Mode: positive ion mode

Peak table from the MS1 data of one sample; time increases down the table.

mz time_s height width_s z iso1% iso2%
536.164 911 2.0e1 11 - - -
595.165 911 1.0e1 21 - - -
101.383 911 4.3e0 9 - - -
108.906 912 1.7e1 11 - - -
170.096 912 1.5e1 21 - - -
302.899 912 1.4e1 12 - - -
103.962 912 1.3e1 6 - - -
793.557 912 5.1e0 8 - - -
570.450 913 3.6e1 11 - - -
135.970 913 3.1e1 22 - - -
526.421 913 2.9e1 8 - - -
102.506 913 1.7e1 32 - - -
672.531 913 1.5e1 10 - - -
124.963 913 1.2e1 11 - - -
136.021 913 7.1e0 9 - - -
616.469 913 7.1e0 13 - - -
453.762 913 6.2e0 7 - - -
135.928 913 5.1e0 9 - - -
141.981 914 1.6e1 6 - - -
116.966 914 1.3e1 8 - - -
282.220 914 1.2e1 7 - - -
105.957 914 1.0e1 34 - - -
519.137 914 7.1e0 4 - - -
144.980 915 2.4e1 8 - - -
137.967 915 2.0e1 7 - - -
615.474 915 1.5e1 14 - - -
366.322 915 1.0e1 7 - - -
352.319 915 7.1e0 10 - - -
482.405 916 2.6e1 8 - - -
284.908 916 2.6e1 23 - - -
106.907 916 2.4e1 65 - - -
244.885 916 2.2e1 16 - - -
438.371 916 2.1e1 33 - - -
528.420 916 2.0e1 10 - - -
380.333 916 1.2e1 9 - - -
746.537 916 1.1e1 6 - - -
717.546 916 7.1e0 8 - - -
791.224 917 1.0e1 16 3 71 -
584.446 917 8.1e0 13 - - -
338.342 918 3.5e1 8 - - -
526.429 918 3.5e1 16 - - -
702.543 918 2.8e1 26 - - -
928.245 918 2.5e1 15 1 36 -
102.128 918 1.9e1 11 - - -
153.128 918 1.8e1 10 - - -
114.958 918 1.6e1 14 - - -
112.967 918 1.5e1 14 - - -
156.987 918 1.0e1 10 - - -
109.513 918 7.1e0 31 - - -
298.083 918 4.1e0 10 - - -
149.025 919 1.7e1 27 - - -
171.151 919 1.3e1 21 - - -
241.884 920 2.7e1 8 - - -
482.399 920 2.7e1 31 - - -
103.955 920 1.9e1 13 - - -
116.964 920 1.7e1 11 - - -
185.994 920 9.0e0 14 - - -
284.290 920 7.2e0 8 - - -
537.152 921 3.6e1 5 - - -
183.962 921 1.7e1 15 - - -
498.399 921 1.0e1 7 - - -
139.988 922 4.0e1 32 - - -
100.960 922 2.9e1 7 - - -
108.906 922 2.2e1 11 - - -
520.140 922 2.0e1 6 - - -
570.188 923 2.3e1 8 - - -
279.159 923 1.4e1 13 - - -
146.979 923 1.3e1 6 - - -
297.081 923 7.1e0 5 - - -
685.202 923 6.1e0 12 - - -
672.510 924 1.4e1 9 - - -
133.928 924 9.1e0 9 - - -
245.878 925 4.3e1 7 - - -
282.278 925 2.4e1 16 - - -
144.983 925 2.1e1 7 - - -
114.962 925 1.2e1 11 - - -
664.509 925 1.1e1 16 - - -
441.344 925 9.1e0 7 - - -
135.967 926 2.1e1 9 - - -
392.282 926 1.5e1 15 - - -
119.960 926 1.5e1 16 - - -
759.209 926 9.1e0 12 - - -
717.192 926 9.1e0 12 - - -
510.435 926 7.8e0 9 - - -
154.968 926 7.1e0 10 - - -
703.548 927 1.8e1 14 - - -
659.503 927 1.8e1 12 - - -
186.977 927 1.8e1 4 - - -
119.956 927 1.3e1 12 - - -
158.962 927 1.3e1 13 - - -
188.960 927 9.1e0 7 - - -
128.032 927 8.9e0 24 - - -
124.087 927 6.8e0 7 - - -
927.246 928 2.9e1 35 - - -
135.969 928 2.0e1 15 - - -
137.962 928 1.3e1 8 - - -
394.342 928 1.3e1 14 - - -
333.299 928 6.2e0 5 - - -
536.174 929 2.2e1 16 - - -
702.531 929 2.0e1 9 - - -
261.877 930 8.1e0 9 - - -
238.250 931 1.8e1 7 - - -
159.148 931 1.6e1 3 - - -
528.403 931 1.5e1 7 - - -
247.877 931 1.2e1 17 - - -
124.959 931 1.0e1 12 - - -
245.878 933 4.1e1 30 - - -
715.196 933 3.2e1 30 1 66 -
102.005 933 8.7e0 9 - - -
242.285 933 6.1e0 10 - - -
928.257 934 1.8e1 11 - - -
286.911 934 1.5e1 6 - - -
156.992 934 1.2e1 9 - - -
684.202 934 1.1e1 16 - - -
612.186 934 1.0e1 12 - - -
111.520 935 2.9e1 11 - - -
102.505 935 1.5e1 5 - - -
808.221 935 1.2e1 6 - - -
226.179 935 7.1e0 7 - - -
171.149 936 2.3e1 8 - - -
246.876 936 1.4e1 7 - - -
639.156 936 8.1e0 6 - - -
114.087 936 6.1e0 10 - - -
140.969 937 2.2e1 10 - - -
228.196 937 1.6e1 7 - - -
120.056 937 9.1e0 13 - - -
614.487 938 3.6e1 12 - - -
236.167 938 1.5e1 20 - - -
112.963 938 5.1e0 9 - - -
184.986 939 3.6e1 14 - - -
153.128 939 1.2e1 12 - - -
146.982 939 1.1e1 8 - - -
281.053 939 6.1e0 15 - - -
144.981 940 2.5e1 32 - - -
487.356 940 1.4e1 5 - - -
523.852 940 9.1e0 9 - - -
137.966 940 9.1e0 9 - - -
526.422 941 3.4e1 9 - - -
340.346 941 2.0e1 8 - - -
149.020 941 1.5e1 8 - - -
183.961 941 9.1e0 10 - - -
598.568 941 9.1e0 14 - - -
539.173 941 8.1e0 7 - - -
187.981 941 4.1e0 7 - - -
108.905 942 2.1e1 12 - - -
392.292 942 1.4e1 11 - - -
279.160 942 1.0e1 11 - - -
302.902 942 1.0e1 5 - - -
402.823 942 8.1e0 15 - - -
247.882 942 5.4e0 6 - - -
807.225 942 5.1e0 6 - - -
519.140 943 7.1e0 11 - - -
100.957 944 1.4e1 14 - - -
424.363 944 9.8e0 12 - - -
199.182 944 9.1e0 11 - - -
133.929 944 7.4e0 8 - - -
536.165 945 3.5e1 9 - - -
482.402 945 2.7e1 8 - - -
141.957 945 1.7e1 21 - - -
746.562 945 1.2e1 12 - - -
394.358 945 9.1e0 7 - - -
149.934 946 3.4e1 9 - - -
117.962 946 3.2e1 11 - - -
236.163 946 1.4e1 9 - - -
297.086 946 1.3e1 5 - - -
241.886 947 1.2e1 14 - - -
380.340 947 6.5e0 11 - - -
100.076 947 5.8e0 5 - - -
702.539 948 1.9e1 8 - - -
228.192 948 1.7e1 10 - - -
572.450 948 1.3e1 11 - - -
571.454 948 1.3e1 11 - - -
684.209 948 1.3e1 13 - - -
527.434 949 1.5e1 9 - - -
482.818 949 1.5e1 5 - - -
179.068 949 1.2e1 9 - - -
177.054 949 8.1e0 7 - - -
421.348 949 6.1e0 9 - - -
272.270 950 1.5e1 8 - - -
146.980 950 1.5e1 7 - - -
512.405 950 1.2e1 6 - - -
366.319 950 1.1e1 7 - - -
136.020 950 9.1e0 11 - - -
488.373 950 6.1e0 13 - - -
410.922 951 4.4e1 7 - - -
395.218 951 3.2e1 4 - - -
102.093 951 2.4e1 7 - - -
102.125 951 2.0e1 11 - - -
124.086 951 1.3e1 7 - - -
685.202 951 1.2e1 10 - - -
542.434 951 1.0e1 12 - - -
588.380 951 8.0e0 6 - - -
409.922 952 2.9e1 5 - - -
407.923 952 2.6e1 6 - - -
482.406 952 2.4e1 22 - - -
352.302 952 1.9e1 8 - - -
172.984 952 1.4e1 8 - - -
113.966 952 1.3e1 13 - - -
105.953 952 9.1e0 8 - - -
439.368 952 9.1e0 6 - - -
